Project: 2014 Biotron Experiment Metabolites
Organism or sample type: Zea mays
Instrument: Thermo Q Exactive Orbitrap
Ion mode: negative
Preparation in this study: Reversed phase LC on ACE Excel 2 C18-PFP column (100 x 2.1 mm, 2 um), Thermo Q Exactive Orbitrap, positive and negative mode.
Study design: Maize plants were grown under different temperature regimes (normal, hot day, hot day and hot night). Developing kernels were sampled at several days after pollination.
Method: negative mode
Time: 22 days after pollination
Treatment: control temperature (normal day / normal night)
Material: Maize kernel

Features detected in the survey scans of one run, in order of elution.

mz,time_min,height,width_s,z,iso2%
793.3828,13.40,6.7e4,5,1,-
389.1722,13.40,3.9e4,3,-,-
725.3970,13.40,3.0e5,5,1,-
314.2414,13.40,5.0e4,6,-,-
89.0240,13.41,1.8e5,5,-,-
308.0752,13.41,7.7e4,5,1,-
262.0692,13.41,4.9e4,5,-,-
381.2258,13.41,4.4e4,7,1,-
835.3570,13.41,3.9e4,5,-,-
767.3694,13.41,1.4e5,4,1,12
112.9541,13.41,4.9e4,7,-,-
285.2067,13.45,3.6e5,5,1,-
98.9555,13.45,6.7e4,13,-,-
140.9861,13.45,1.4e5,3,-,-
211.1336,13.47,3.3e4,5,-,-
140.9861,13.48,1.4e5,1,-,-
465.2143,13.48,5.5e4,5,-,-
271.2275,13.48,5.0e4,9,-,-
197.9628,13.48,4.5e4,46,-,-
687.2362,13.48,4.1e4,5,-,-
112.9822,13.48,1.2e5,9,-,-
113.0167,13.49,5.1e4,8,-,-
87.0082,13.50,1.7e5,9,-,-
421.2265,13.50,7.3e4,5,-,-
112.9987,13.50,3.0e5,51,1,-
441.2534,13.50,2.4e5,4,1,-
308.9157,13.50,3.4e4,26,-,-
485.2779,13.53,1.7e5,13,1,-
140.9861,13.53,1.5e5,3,-,-
113.0177,13.53,5.3e4,13,-,-
300.1238,13.53,4.5e4,5,-,-
379.1552,13.54,7.4e4,10,-,-
529.3038,13.55,5.0e4,5,1,-
140.9861,13.56,1.6e5,2,-,-
656.2395,13.57,7.8e4,4,1,-
113.1102,13.57,3.3e4,27,-,-
510.2363,13.57,3.3e4,5,-,-
588.2531,13.58,2.3e5,5,1,5
544.9670,13.58,1.9e5,15,-,-
96.9597,13.59,1.5e5,18,-,-
363.0902,13.59,3.3e4,9,1,-
478.2941,13.60,1.0e5,4,1,-
793.3831,13.60,6.3e4,5,1,-
725.3972,13.60,2.8e5,4,1,11
112.9727,13.61,8.9e4,8,-,-
269.2117,13.61,8.5e4,5,1,-
271.2276,13.61,3.5e4,4,-,-
283.1914,13.62,4.3e4,6,-,-
551.2596,13.63,3.9e5,7,1,-
87.0083,13.63,1.7e5,3,-,-
619.2481,13.63,1.2e5,7,-,-
687.2358,13.63,4.0e4,7,-,-
501.2244,13.64,1.5e5,11,-,-
416.3379,13.64,5.1e4,5,1,-
345.1317,13.65,1.6e5,4,1,-
309.2067,13.65,1.4e5,15,-,-
569.2108,13.65,5.4e4,11,-,-
620.2516,13.65,3.4e4,7,-,-
413.1194,13.65,3.8e4,5,1,-
87.0082,13.67,1.7e5,3,-,-
629.3165,13.67,1.6e5,4,1,9
502.2262,13.67,4.7e4,10,-,-
697.3038,13.67,3.4e4,5,1,-
551.2977,13.68,5.1e4,5,1,37
665.2768,13.68,3.1e4,4,-,-
597.2877,13.68,1.1e5,4,1,11
327.1967,13.68,8.3e4,5,1,-
140.9861,13.69,1.5e5,4,-,-
101.0241,13.69,8.7e4,31,-,-
509.2883,13.70,1.4e5,13,-,-
247.1335,13.71,7.5e4,5,1,-
112.9531,13.72,4.8e4,5,-,-
295.2272,13.73,1.4e5,9,1,-
323.1896,13.76,8.0e4,5,1,-
112.9540,13.76,5.4e4,3,-,-
478.2941,13.76,2.1e5,5,1,-
140.9861,13.76,1.7e5,4,-,-
259.0354,13.76,7.9e4,5,-,-
546.2817,13.77,4.0e4,5,1,-
90.9938,13.78,4.8e4,24,-,-
225.0614,13.79,7.7e4,429,-,-
256.0980,13.79,6.3e4,4,1,-
87.0082,13.81,1.8e5,9,-,-
313.2386,13.82,3.8e5,5,1,3
179.0558,13.82,1.8e5,360,-,-
833.6072,13.82,4.0e4,27,-,-
381.2258,13.82,5.7e4,5,-,-
113.0176,13.82,5.1e4,7,-,-
480.3031,13.83,5.0e4,2,1,-
510.2912,13.83,4.3e4,13,-,-
142.9817,13.83,1.0e5,57,-,-
532.2973,13.83,5.0e4,6,1,-
744.2940,13.84,1.6e5,7,-,-
812.2819,13.84,5.3e4,7,1,-
598.2889,13.84,8.0e4,8,-,-
629.3160,13.85,6.5e4,4,1,-
592.3018,13.85,3.9e4,8,1,-
530.3018,13.86,1.7e5,9,1,-
140.9861,13.86,1.4e5,3,-,-
745.2965,13.86,5.0e4,7,1,-
411.0312,13.87,1.7e5,8,-,-
363.0311,13.87,1.0e5,7,1,-
485.1784,13.87,4.7e4,19,-,-
477.0241,13.87,1.8e5,8,1,-
480.3100,13.87,6.7e4,7,-,-
142.9959,13.87,5.9e4,118,-,-
297.2434,13.88,2.1e5,7,1,-
173.9259,13.88,3.6e4,70,-,-
144.9771,13.88,4.5e4,59,-,-
271.2276,13.88,3.6e4,5,-,-
412.0361,13.89,3.7e4,8,-,-
96.9597,13.90,1.2e5,2,-,-
142.9817,13.90,1.1e5,10,-,-
222.0771,13.90,7.8e4,5,-,-
429.1538,13.90,7.8e4,6,1,-
399.0072,13.90,5.8e4,8,-,-
788.5099,13.90,3.8e4,4,-,-
361.1669,13.90,3.0e5,6,1,5
407.2906,13.90,8.5e4,4,1,-
140.9861,13.91,1.6e5,3,-,-
393.1715,13.91,7.4e4,18,1,-
367.2155,13.91,5.9e4,4,-,-
112.9534,13.91,5.0e4,4,-,-
529.3005,13.92,1.7e5,5,-,-
597.2894,13.92,3.4e4,4,-,-
327.1803,13.92,3.1e4,19,-,-
87.0082,13.93,1.7e5,28,-,-
267.1962,13.94,5.1e4,6,-,-
112.9545,13.97,4.4e4,4,-,-
309.2067,13.97,1.4e5,7,1,-
243.1961,14.01,1.3e5,5,1,-
101.0241,14.01,6.8e4,38,-,-
113.0171,14.02,5.2e4,7,-,-
311.2226,14.03,3.3e5,6,1,-
373.0703,14.03,5.4e4,6,1,38
641.1215,14.03,4.2e4,6,1,-
233.1544,14.04,1.6e5,5,1,-
379.2093,14.04,6.7e4,6,-,-
411.9859,14.04,3.3e4,10,-,-
634.3323,14.04,1.6e5,7,1,9
165.0407,14.04,6.6e4,6,-,-
140.9861,14.05,1.8e5,7,-,-
702.3212,14.05,5.4e4,6,1,-
98.9554,14.07,8.9e4,49,-,-
140.9861,14.08,1.7e5,1,-,-
225.1495,14.08,7.0e4,5,1,-
271.2275,14.08,4.7e4,5,-,-
825.5735,14.08,3.7e4,41,-,-
267.1599,14.09,1.7e5,5,1,-
257.1312,14.09,1.0e5,5,1,32
96.9597,14.09,1.2e5,14,-,-
489.3073,14.10,8.1e4,4,-,-
112.9546,14.11,4.4e4,6,-,-
241.1806,14.11,3.5e4,4,-,-
349.2054,14.11,4.5e4,6,-,-
113.0179,14.12,4.6e4,3,-,-
291.1597,14.12,3.8e4,10,-,-
531.3177,14.14,3.7e4,5,1,-
505.3013,14.14,1.2e5,5,1,-
537.3278,14.15,3.4e4,4,-,-
365.2302,14.17,3.9e4,5,-,-
335.1837,14.17,3.3e4,4,-,-
267.1961,14.17,1.7e5,5,1,-
140.9861,14.18,1.6e5,5,-,-
817.5160,14.20,4.9e4,43,-,-
100.9606,14.21,7.2e4,56,-,-
113.0183,14.22,3.1e4,2,-,-
96.9597,14.23,1.2e5,27,-,-
140.9861,14.23,1.7e5,12,-,-
142.9817,14.24,1.3e5,20,-,-
594.9641,14.25,1.1e5,21,1,-
307.1950,14.25,5.2e4,6,-,-
247.1702,14.26,3.2e4,4,-,-
293.2120,14.26,1.3e5,8,1,-
361.2063,14.26,5.6e4,4,1,24
112.9724,14.28,7.6e4,14,-,-
98.9553,14.29,8.6e4,3,-,-
405.1922,14.31,6.6e4,5,1,-
409.2364,14.31,1.1e5,9,1,-
271.2274,14.31,8.0e4,5,1,-
347.0593,14.31,7.0e4,5,-,-
98.9554,14.32,8.3e4,2,-,-
408.2746,14.32,5.4e4,5,-,-
366.2649,14.32,5.0e4,4,1,-
407.1873,14.33,5.9e4,18,-,-
531.3178,14.34,4.3e4,5,1,-
129.0194,14.34,3.5e4,7,-,-
383.2915,14.34,3.3e4,5,-,-
265.1265,14.35,2.4e5,5,1,6
537.3281,14.35,4.2e4,5,1,-
563.3438,14.36,1.1e5,4,1,-
112.9537,14.39,4.6e4,4,-,-
299.2589,14.40,1.0e5,10,1,-
239.0675,14.43,1.6e5,5,1,-
727.4118,14.43,4.4e4,4,1,-
87.0082,14.43,1.5e5,11,-,-
449.2197,14.43,4.0e4,4,1,-
140.9861,14.44,1.7e5,5,-,-
142.9817,14.44,1.2e5,6,-,-
91.0127,14.44,3.6e4,8,-,-
976.5852,14.44,3.4e4,28,-,-
91.0034,14.46,1.1e5,2,-,-
307.1949,14.46,3.1e5,6,1,-
267.1961,14.46,8.8e4,6,1,-
113.0180,14.46,4.0e4,4,-,-
987.6159,14.47,3.1e5,32,-,-
435.2512,14.47,5.6e4,15,-,-
112.9538,14.49,4.5e4,7,-,-
87.0082,14.50,1.4e5,2,-,-
140.9861,14.51,1.7e5,3,-,-
425.2574,14.52,2.6e5,4,1,3
469.2830,14.54,1.1e5,4,1,-
563.3439,14.54,3.7e4,5,1,-
513.3108,14.55,4.7e4,5,1,-
988.6175,14.57,8.1e4,30,-,-
140.9861,14.58,1.8e5,4,-,-
975.5838,14.58,6.3e4,31,-,-
113.0169,14.58,4.4e4,6,-,-
243.1962,14.59,3.4e4,16,-,-
380.2799,14.59,3.2e4,5,1,-
286.9438,14.61,2.1e5,5,1,88
290.9384,14.61,5.8e4,5,-,-
313.2385,14.62,1.7e5,6,1,-
257.2123,14.62,6.1e4,5,1,-
87.0082,14.64,1.4e5,15,-,-
269.2123,14.64,1.0e5,6,1,-
465.3068,14.64,8.2e4,5,-,-
113.0168,14.64,4.5e4,3,-,-
271.2275,14.64,3.4e4,6,-,-
480.3093,14.65,6.1e4,5,1,-
112.9539,14.67,4.2e4,3,-,-
140.9861,14.67,1.8e5,3,-,-
308.2227,14.68,4.6e4,5,-,-
113.0166,14.68,4.3e4,3,-,-
255.1965,14.68,3.7e4,5,-,-
254.1299,14.68,3.6e4,7,-,-
113.0179,14.70,4.0e4,8,-,-
253.1269,14.70,2.3e5,6,-,-
112.9731,14.71,8.3e4,7,-,-
369.2200,14.71,6.5e4,22,1,-
363.2147,14.72,8.3e4,6,-,-
277.1442,14.72,4.6e4,6,-,-
140.9861,14.73,1.8e5,5,-,-
431.2020,14.73,3.1e4,6,-,-
100.9607,14.73,8.8e4,31,-,-
281.2117,14.73,4.5e4,4,-,-
144.9771,14.74,6.2e4,53,-,-
341.2332,14.74,4.0e4,7,1,-
96.9597,14.75,9.0e4,141,-,-
113.0110,14.75,3.2e4,19,-,-
446.3029,14.76,3.3e4,14,-,-
447.2523,14.77,1.7e5,24,1,-
445.2986,14.77,1.0e5,17,-,-
91.0043,14.78,1.0e5,3,-,-
140.9861,14.78,1.9e5,2,-,-
227.0772,14.78,4.7e4,185,-,-
112.9538,14.80,4.6e4,12,-,-
308.2227,14.80,4.9e4,5,-,-
351.2210,14.81,1.8e5,5,1,-
511.3035,14.81,4.6e4,8,-,-
113.0168,14.82,4.5e4,3,-,-
140.9861,14.83,1.9e5,4,-,-
181.0714,14.84,1.7e5,382,-,-
101.0241,14.84,6.8e4,40,-,-
336.2545,14.84,6.0e4,5,1,-
473.0334,14.84,3.2e4,5,-,-
113.0170,14.88,4.6e4,3,-,-
442.2967,14.89,4.1e4,5,1,-
333.2194,14.92,7.7e4,13,-,-
269.2118,14.93,1.9e5,6,1,-
100.9607,14.93,9.3e4,13,-,-
337.1988,14.93,4.1e4,5,-,-
91.0126,14.93,3.5e4,9,-,-
644.9610,14.94,8.8e4,19,-,-
239.0596,14.95,1.0e5,5,-,-
395.2461,14.96,1.0e5,5,1,-
345.1857,14.96,5.6e4,4,1,-
969.4924,14.96,1.1e5,80,-,-
479.0810,14.97,1.1e5,5,1,11
165.0407,14.97,4.6e4,13,-,-
140.9861,14.98,1.9e5,3,-,-
142.9817,14.98,1.5e5,33,-,-
389.1976,14.99,3.4e4,6,-,-
321.2104,14.99,3.6e5,6,1,5
970.4953,14.99,6.0e4,53,1,-
140.9861,15.01,2.0e5,3,-,-
902.5118,15.01,1.8e5,77,-,-
100.9607,15.01,1.0e5,11,-,-
112.9538,15.01,4.2e4,7,-,-
142.9817,15.02,1.5e5,3,-,-
439.2730,15.02,4.7e4,5,-,-
112.9724,15.04,6.2e4,10,-,-
90.9937,15.04,3.1e4,10,-,-
281.2118,15.05,3.1e4,6,-,-
140.9861,15.05,1.9e5,4,-,-
249.1493,15.08,1.8e5,5,1,-
903.5137,15.08,6.4e4,59,-,-
418.2579,15.08,3.1e4,4,-,-
113.0168,15.08,4.5e4,3,-,-
91.0127,15.08,3.6e4,12,-,-
350.2694,15.09,2.3e5,5,1,-
901.5051,15.10,3.3e5,89,-,-
112.9540,15.11,4.3e4,5,-,-
568.3613,15.11,1.9e5,9,1,10
636.3488,15.13,3.2e4,9,1,-
113.0180,15.13,4.0e4,3,-,-
960.5991,15.14,1.0e5,20,-,-
112.9544,15.14,4.1e4,2,-,-
91.0033,15.14,1.1e5,3,-,-
113.0169,15.16,4.4e4,2,-,-
959.5974,15.17,1.7e5,17,-,-
101.0241,15.17,6.0e4,3,-,-
609.4281,15.17,3.3e4,14,-,-
112.9533,15.18,4.3e4,5,-,-
961.6029,15.18,3.8e4,18,1,-
271.2274,15.20,2.6e5,6,1,-
140.9861,15.20,2.0e5,6,-,-
100.9606,15.20,9.7e4,3,-,-
339.2152,15.20,4.6e4,5,1,-
311.2225,15.21,6.0e4,7,-,-
607.4210,15.22,3.5e5,15,1,-
113.0168,15.23,4.3e4,4,-,-
337.1991,15.25,7.5e4,5,-,-
431.2021,15.25,3.1e4,4,-,-
269.2120,15.25,3.8e5,5,1,2
112.9543,15.25,4.5e4,4,-,-
832.5085,15.25,3.3e4,33,-,-
389.2467,15.26,3.0e5,6,1,33
98.9554,15.27,1.2e5,58,-,-
363.2147,15.27,7.4e4,6,1,-
827.5627,15.27,5.1e4,75,-,-
367.2482,15.28,4.3e4,5,1,-
112.9725,15.29,7.8e4,8,-,-
90.9937,15.29,3.8e4,6,-,-
113.1101,15.29,3.1e4,9,-,-
140.9861,15.30,2.0e5,9,-,-
112.9534,15.30,4.8e4,5,-,-
326.1888,15.31,5.7e4,7,-,-
142.9817,15.34,1.7e5,14,-,-
805.4876,15.36,3.6e4,26,-,-
899.5815,15.40,3.4e4,75,-,-
140.9861,15.41,2.0e5,4,-,-
312.2542,15.42,3.5e4,5,-,-
297.2436,15.43,1.4e5,9,1,-
857.6754,15.44,4.2e4,78,-,-
100.9607,15.45,1.4e5,18,-,-
511.0073,15.45,3.4e4,5,-,-
509.0107,15.45,3.1e4,7,-,-
98.9554,15.46,1.2e5,12,-,-
140.9861,15.47,2.1e5,9,-,-
620.4236,15.47,3.2e4,11,-,-
826.5587,15.48,9.1e4,83,-,-
142.9817,15.50,1.8e5,12,-,-
410.2732,15.51,1.2e5,5,1,-
858.6227,15.51,1.1e5,83,-,-
619.4203,15.52,7.0e4,11,-,-
845.6120,15.53,3.9e4,71,-,-
296.2306,15.54,9.2e4,7,1,-
363.2147,15.54,8.1e4,7,-,-
898.5776,15.54,6.6e4,73,-,-
239.0597,15.54,4.4e4,7,-,-
356.1864,15.57,1.4e5,5,1,-
112.9724,15.58,6.4e4,9,-,-
830.5911,15.60,3.7e5,88,1,-
220.1467,15.60,3.2e4,5,-,-
277.2169,15.61,2.4e5,5,1,-
751.0749,15.61,1.3e5,5,1,27
413.1913,15.61,5.9e4,4,1,-
98.9554,15.62,1.2e5,10,-,-
345.2045,15.62,7.6e4,5,1,-
101.0240,15.63,6.2e4,108,-,-
113.0178,15.63,5.0e4,19,-,-
378.3003,15.63,4.3e4,5,-,-
387.1555,15.64,4.8e4,5,1,-
91.0043,15.64,1.1e5,3,-,-
694.9562,15.64,6.4e4,22,-,-
140.9861,15.65,2.1e5,3,-,-
844.6085,15.66,6.6e4,81,-,-
141.0668,15.66,4.1e4,120,-,-
721.5023,15.67,1.9e5,137,-,-
146.9659,15.67,4.5e4,39,-,-
828.5742,15.69,9.7e4,71,-,-
326.2697,15.69,1.0e5,6,1,-
197.9628,15.69,3.5e4,31,-,-
140.9861,15.70,2.1e5,4,-,-
900.5927,15.70,4.6e4,64,-,-
673.0958,15.70,3.9e4,5,-,-
112.9545,15.71,4.2e4,13,-,-
499.2106,15.73,5.5e4,43,-,-
621.4361,15.73,3.7e4,9,1,-
859.6259,15.73,6.2e4,78,-,-
100.9607,15.75,1.3e5,14,-,-
113.0168,15.75,4.5e4,3,-,-
538.1265,15.75,3.7e4,16,1,-
722.5052,15.77,8.8e4,127,-,-
993.4936,15.77,3.4e4,17,-,-
140.9861,15.78,2.2e5,5,-,-
98.9554,15.78,1.3e5,9,-,-
440.3293,15.78,4.8e4,11,-,-
100.9607,15.79,1.2e5,3,-,-
